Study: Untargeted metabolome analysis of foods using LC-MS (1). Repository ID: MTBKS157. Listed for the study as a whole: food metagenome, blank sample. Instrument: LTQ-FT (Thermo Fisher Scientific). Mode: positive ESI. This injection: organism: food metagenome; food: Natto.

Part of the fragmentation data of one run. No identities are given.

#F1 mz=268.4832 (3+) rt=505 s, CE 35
352.063:4 262.610:100

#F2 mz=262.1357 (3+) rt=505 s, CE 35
256.278:100

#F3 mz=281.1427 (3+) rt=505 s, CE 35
275.174:100

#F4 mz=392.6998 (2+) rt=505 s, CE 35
386.287:7 383.864:100 374.994:12

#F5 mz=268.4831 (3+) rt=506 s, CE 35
351.974:4 262.576:100

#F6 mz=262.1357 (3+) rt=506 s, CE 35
256.257:100

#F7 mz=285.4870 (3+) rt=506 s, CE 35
355.546:6 279.810:100 276.080:5 273.771:16

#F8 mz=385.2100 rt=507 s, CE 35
378.719:95 376.840:32 376.057:29 373.037:51 367.899:20 367.016:9 358.932:100 353.000:8 341.988:24 321.267:5 312.355:14 275.877:9 257.173:5 225.166:17

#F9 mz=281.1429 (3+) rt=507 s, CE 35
275.203:100 269.118:5

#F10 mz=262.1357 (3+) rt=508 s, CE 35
256.252:100

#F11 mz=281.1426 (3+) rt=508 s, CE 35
275.294:100 274.650:8 269.604:5 253.833:5

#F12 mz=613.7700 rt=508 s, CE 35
605.435:100 604.655:92 601.841:32 597.284:18 594.823:18 587.548:37 579.325:22 578.462:67 561.712:26 559.497:40 552.750:29 500.663:18 459.021:19 394.259:22

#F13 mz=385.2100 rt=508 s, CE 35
379.892:6 378.832:100 376.710:37 374.452:7 372.947:41 368.439:7 362.669:5 358.878:74 350.908:5 350.229:6 342.035:13 312.302:6 284.806:13 225.175:21

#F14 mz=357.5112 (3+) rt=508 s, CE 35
483.816:5 450.789:5 413.859:30 384.871:5 351.681:100 348.274:58 346.050:47 343.506:6 339.863:5 274.738:5

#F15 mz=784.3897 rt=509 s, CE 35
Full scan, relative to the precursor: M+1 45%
766.485:100 748.491:14 656.384:10 655.412:8 638.401:6 620.520:5 526.566:7 506.264:8 488.335:13 398.448:6

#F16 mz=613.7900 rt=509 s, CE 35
605.304:37 595.708:20 594.886:87 585.806:83 568.464:31 564.457:45 560.940:100 540.359:16 532.269:28 468.406:36 415.765:33 407.238:29 380.352:19 340.210:71

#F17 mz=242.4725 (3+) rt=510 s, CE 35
354.952:24 290.535:4 281.581:5 236.793:100 231.164:9

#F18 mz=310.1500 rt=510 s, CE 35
304.325:100 303.724:19 297.822:6 253.812:4

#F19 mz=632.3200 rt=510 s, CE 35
615.279:16 614.413:100 596.396:75 578.505:8 563.943:8 563.251:15 560.694:9 558.301:13 545.347:16 540.291:8 527.362:25 522.296:9 509.213:75 503.394:9

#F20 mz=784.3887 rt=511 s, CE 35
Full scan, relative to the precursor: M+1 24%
766.481:100 748.442:16 656.417:7 655.553:5 638.528:8 526.386:10 506.252:10 488.398:9 398.335:10

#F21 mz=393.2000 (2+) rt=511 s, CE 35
383.921:100 374.958:10

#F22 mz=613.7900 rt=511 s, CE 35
605.049:38 596.861:10 595.985:100 587.477:29 565.683:22 561.926:10 554.374:38 549.884:12 470.906:39 444.411:6 420.333:6 389.262:5 279.069:10 215.986:5

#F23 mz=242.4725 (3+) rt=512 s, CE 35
354.925:21 236.742:100 231.178:10

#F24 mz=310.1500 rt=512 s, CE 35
304.149:100 298.321:22

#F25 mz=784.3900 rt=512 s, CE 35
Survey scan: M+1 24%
766.451:100 748.591:24 656.480:4 638.481:8 620.354:8 526.561:8 506.367:9 488.386:5 398.311:12 380.247:5

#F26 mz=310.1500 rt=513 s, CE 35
304.181:100 301.669:6 298.332:16

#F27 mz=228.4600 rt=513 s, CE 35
216.810:100 213.082:19 206.849:22 205.100:34 202.160:15 198.116:6 191.113:22 190.171:33 186.881:15 147.059:5 129.174:7 83.948:5

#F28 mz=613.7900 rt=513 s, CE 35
605.638:92 604.929:32 604.316:52 596.099:32 587.567:68 586.102:100 583.083:65 579.159:52 539.759:46 529.759:57 524.053:75 523.374:72 491.404:36 363.375:45

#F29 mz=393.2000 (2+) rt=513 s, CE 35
383.917:100 374.917:14

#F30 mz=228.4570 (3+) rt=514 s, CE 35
409.287:11 333.857:11 278.375:59 277.732:15 272.282:10 269.211:30 222.967:100 222.346:59 216.833:63 213.529:16 206.788:14 205.089:20 191.158:17 190.155:22

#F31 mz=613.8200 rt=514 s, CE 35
604.848:15 596.756:40 595.815:100 587.737:47 583.305:48 567.818:30 554.246:15 551.139:32 549.006:32 532.989:44 532.382:16 531.560:25 523.398:22 509.304:26

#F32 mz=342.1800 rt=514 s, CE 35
336.935:5 336.093:11 333.978:57 333.227:100 325.271:12 284.818:37 278.212:6 276.001:9 274.963:5 272.259:4 268.829:9 240.255:4 129.052:5

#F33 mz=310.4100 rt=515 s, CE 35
304.231:100

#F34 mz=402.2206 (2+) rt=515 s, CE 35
396.094:10 394.451:6 393.487:100 390.567:15 384.627:11 364.950:21 355.907:23 337.843:13

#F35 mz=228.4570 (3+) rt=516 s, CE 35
333.800:7 278.748:10 278.083:44 269.716:7 269.022:10 258.093:7 222.649:100 216.860:49 213.116:6 210.973:6 206.717:9 205.037:20 191.052:10 190.107:16

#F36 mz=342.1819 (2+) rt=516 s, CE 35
555.409:12 537.320:15 409.290:8 335.722:4 334.486:5 333.466:100 330.408:7 325.251:4 324.576:13 284.810:21

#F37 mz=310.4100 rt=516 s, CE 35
304.224:100

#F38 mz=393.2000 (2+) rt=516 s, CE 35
383.940:100 374.978:12

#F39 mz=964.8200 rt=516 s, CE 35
946.677:100 930.403:6 929.778:21 851.007:13 835.547:12 754.421:13 750.674:13 739.610:15 708.436:26

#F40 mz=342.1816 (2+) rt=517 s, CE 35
555.428:13 538.463:5 537.357:13 409.281:7 335.658:5 334.355:8 333.491:100 330.239:4 325.523:5 324.653:15 285.363:4 284.755:19 275.505:6 268.902:4

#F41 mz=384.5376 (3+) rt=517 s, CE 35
584.344:22 545.499:37 512.497:100 504.127:44 503.387:46 439.551:44 378.756:63 376.868:20 376.054:25 375.090:45 373.029:91 358.813:82 342.004:23 284.805:28

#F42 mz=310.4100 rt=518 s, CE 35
304.291:100 301.691:13 299.099:4 298.307:10

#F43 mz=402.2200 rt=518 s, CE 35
394.356:5 393.463:100 365.452:5 364.780:13 355.985:17 337.748:10

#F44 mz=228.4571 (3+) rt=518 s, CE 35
409.302:9 333.800:7 278.250:56 272.154:5 269.416:18 258.208:8 222.787:100 216.902:48 213.494:5 206.643:10 205.171:23 202.284:7 191.030:11 190.251:19

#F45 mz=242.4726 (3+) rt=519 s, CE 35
354.933:25 290.589:6 281.560:6 272.719:7 236.683:100 231.152:18

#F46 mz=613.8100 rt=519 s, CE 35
605.597:80 604.596:93 596.489:100 595.326:57 587.495:25 586.426:66 583.250:20 567.738:39 565.591:33 540.973:37 536.954:45 479.554:16 394.455:23 231.171:24

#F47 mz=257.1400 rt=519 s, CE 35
252.726:6 250.766:94 248.812:5 248.040:17 236.194:12 233.271:6 228.263:100 225.168:33 209.248:5 208.090:9 205.124:9 146.969:8 100.962:5

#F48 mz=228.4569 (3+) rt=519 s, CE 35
409.307:5 333.888:7 278.213:49 269.364:16 258.137:6 255.257:5 223.570:5 222.764:100 216.886:41 206.650:8 205.131:20 202.020:5 191.174:11 190.175:15

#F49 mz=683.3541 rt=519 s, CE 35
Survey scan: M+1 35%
671.819:5 666.536:25 665.517:45 656.925:5 568.436:35 555.316:100 538.256:7 537.204:12 536.428:9 440.338:12 412.318:13 409.364:8

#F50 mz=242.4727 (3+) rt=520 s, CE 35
354.793:28 290.825:6 281.522:6 272.589:7 236.714:100 231.153:25

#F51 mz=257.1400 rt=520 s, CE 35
250.853:100 247.294:7 244.835:12 244.071:8 242.081:28 241.305:17 236.270:34 228.272:96 225.112:34 200.148:4 147.063:10 128.990:5

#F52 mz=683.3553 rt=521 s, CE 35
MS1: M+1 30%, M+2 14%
675.506:6 666.539:34 665.583:77 648.620:7 647.334:13 607.842:8 568.517:51 555.450:100 550.642:7 537.604:22 536.499:8 440.403:12 409.304:6 394.299:12

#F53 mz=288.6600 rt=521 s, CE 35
282.979:15 282.283:100 280.965:10 279.967:31 279.121:12 278.095:12 277.226:10 267.211:13 259.260:7 244.146:32 227.281:21 220.748:5 213.197:7 190.123:8

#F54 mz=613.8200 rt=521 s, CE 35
606.049:11 604.722:100 596.483:14 595.814:56 591.190:19 586.379:30 567.778:13 533.209:20 528.998:9 522.689:22 424.861:9 416.018:26 395.933:7 394.227:20

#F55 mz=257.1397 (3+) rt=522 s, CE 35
341.809:13 321.425:43 312.358:21 273.272:47 264.854:10 251.664:55 250.806:65 248.297:9 245.613:100 241.972:17 240.299:13 239.544:34 228.372:38 225.092:15

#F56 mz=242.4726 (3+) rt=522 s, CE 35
354.818:29 290.498:7 281.554:8 272.642:8 236.659:100 231.042:22

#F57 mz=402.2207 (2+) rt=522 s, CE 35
588.441:8 460.391:6 396.146:6 393.479:100 390.375:8 384.993:8 384.169:6 375.965:9 365.470:4 364.747:12 355.975:20 337.893:8

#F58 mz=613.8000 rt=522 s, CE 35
607.235:19 605.476:28 604.615:58 596.289:100 595.157:69 584.065:27 578.606:18 564.269:19 561.368:15 533.128:17 522.325:14 514.344:30 492.017:15 451.386:14

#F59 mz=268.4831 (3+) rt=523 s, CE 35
262.669:100 256.967:9 253.339:5

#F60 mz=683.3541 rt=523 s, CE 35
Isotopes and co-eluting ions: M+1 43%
666.602:30 665.436:60 648.474:6 568.448:41 555.382:100 537.378:17 536.391:4 520.336:4 440.411:9 412.419:4

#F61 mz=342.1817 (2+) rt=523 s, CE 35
555.373:13 538.331:4 537.337:15 409.275:10 336.448:5 334.384:9 333.442:100 330.540:5 324.763:17 284.796:19 275.355:4

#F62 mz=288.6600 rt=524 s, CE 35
280.296:39 277.827:16 277.126:29 276.179:44 273.255:22 271.145:18 268.299:18 267.120:17 244.153:100 228.262:21 227.074:84 213.015:28 190.128:34 184.781:15

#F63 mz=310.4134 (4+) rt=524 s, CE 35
388.250:61 384.887:65 378.852:16 371.151:8 365.003:5 355.797:31 305.017:7 304.281:100 301.718:17 298.334:12

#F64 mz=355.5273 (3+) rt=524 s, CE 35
497.321:16 468.969:69 459.991:49 395.976:34 349.518:100 346.880:22 346.027:71 344.454:22 343.744:55 337.273:16 326.263:9 319.163:10 310.202:11 284.649:20

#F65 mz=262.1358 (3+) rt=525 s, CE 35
256.237:100

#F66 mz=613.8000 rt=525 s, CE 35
605.364:16 604.596:37 603.940:17 597.599:17 596.475:49 595.568:100 587.333:32 585.985:18 570.410:23 564.263:19 550.042:13 477.301:17 458.343:20 449.035:20

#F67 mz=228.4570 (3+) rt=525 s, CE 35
409.306:7 278.244:47 272.314:5 269.320:16 258.205:7 255.115:4 222.794:100 216.886:37 213.524:5 206.823:8 205.159:18 196.319:4 191.111:10 190.128:17

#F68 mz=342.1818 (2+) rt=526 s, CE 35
556.477:4 555.398:15 538.319:5 537.279:15 409.284:10 336.849:5 334.286:9 333.460:100 324.847:23 284.883:24 278.282:4 275.408:4

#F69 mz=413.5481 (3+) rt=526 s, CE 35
672.430:8 671.460:18 557.029:10 556.040:74 547.127:69 483.059:36 407.735:54 405.026:10 404.143:19 401.998:100 396.328:9 395.317:11 384.546:8 284.809:16

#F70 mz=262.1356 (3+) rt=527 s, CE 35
256.171:100

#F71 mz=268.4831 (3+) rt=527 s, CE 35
350.252:8 262.572:100 256.959:16 253.485:7 247.474:5

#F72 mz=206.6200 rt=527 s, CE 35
201.199:10 197.872:42 189.107:100 180.083:47 174.898:5 171.046:5 147.060:22 137.942:7 129.977:6 129.001:28 110.008:10 83.971:23

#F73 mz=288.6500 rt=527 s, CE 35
282.336:100 279.809:19 279.123:23 276.736:4 276.032:7 267.213:11 252.990:6 244.099:22 227.156:15

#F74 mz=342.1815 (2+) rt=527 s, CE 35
556.422:5 555.412:11 538.432:5 537.328:12 409.337:8 334.316:11 333.462:100 325.556:6 324.646:11 285.325:5 284.677:10

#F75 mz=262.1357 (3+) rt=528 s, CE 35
256.233:100

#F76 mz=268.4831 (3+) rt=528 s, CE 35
350.165:6 329.361:4 262.606:100 257.034:22 253.519:6 247.408:7

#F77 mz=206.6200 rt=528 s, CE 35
201.162:5 197.880:60 189.115:100 180.150:32 175.191:5 155.134:5 147.092:20 137.972:6 130.055:10 129.080:23 110.002:12 83.946:24

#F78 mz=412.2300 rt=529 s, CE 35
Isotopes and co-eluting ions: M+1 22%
403.431:24 395.223:7 394.263:69 377.306:30 376.279:14 359.374:6 284.221:14 275.161:26 266.089:100 258.220:21 257.259:16 249.111:23 248.087:16 239.240:5

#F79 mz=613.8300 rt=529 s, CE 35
605.625:53 604.764:71 596.378:69 595.651:79 591.351:33 572.510:54 560.087:100 545.825:39 508.134:26 502.527:31 463.660:24 425.457:54 365.013:26 231.027:53

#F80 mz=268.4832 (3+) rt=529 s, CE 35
350.197:7 294.863:4 262.603:100 257.042:29 253.544:7 247.283:6

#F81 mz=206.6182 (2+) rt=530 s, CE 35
284.093:100 275.202:9 266.151:34 258.155:10 249.187:23 248.186:11 197.925:36 189.126:83 180.086:21 166.607:7 147.125:15 129.002:23 109.905:8 83.937:19

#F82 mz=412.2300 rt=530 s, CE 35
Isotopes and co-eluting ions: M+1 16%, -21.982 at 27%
403.423:28 395.176:11 394.238:68 377.376:26 376.240:13 359.126:8 284.125:22 275.229:24 266.104:100 258.235:18 257.201:8 249.199:27 248.139:20 239.238:6

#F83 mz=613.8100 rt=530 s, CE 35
605.003:43 604.273:32 597.139:24 596.110:100 595.423:22 578.514:17 567.513:22 564.895:16 553.900:17 546.410:18 522.441:20 486.063:31 452.285:17 260.140:22

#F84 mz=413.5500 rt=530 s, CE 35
407.671:63 404.962:15 404.066:22 402.174:100 396.405:12 395.356:22 384.924:13 378.369:8 371.086:7 285.019:22 275.990:13 267.166:18 266.144:8 258.215:7

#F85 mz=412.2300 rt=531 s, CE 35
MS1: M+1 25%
403.043:19 395.320:8 394.251:81 377.351:31 376.296:16 359.342:8 284.196:15 275.258:18 266.073:100 258.249:16 257.174:11 249.163:29 248.081:18 240.231:7

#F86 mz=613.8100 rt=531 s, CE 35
605.106:46 604.127:67 601.268:86 597.536:19 596.501:100 595.559:78 555.220:30 486.320:31 485.304:25 468.207:26 458.385:23 434.007:20 397.334:20 381.373:21

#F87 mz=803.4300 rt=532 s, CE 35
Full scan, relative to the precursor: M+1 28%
786.657:42 785.556:100 769.828:15 768.554:16 750.477:15 728.618:29 710.794:12 674.500:29 657.648:36 639.532:58 599.664:15 588.394:39 529.494:22 460.393:16

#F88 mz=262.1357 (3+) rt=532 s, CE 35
256.261:100

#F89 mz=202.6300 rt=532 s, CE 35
193.905:100

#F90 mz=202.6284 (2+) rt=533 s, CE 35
193.915:100

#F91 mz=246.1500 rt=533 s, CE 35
239.862:5 238.162:5 237.291:100 215.217:27
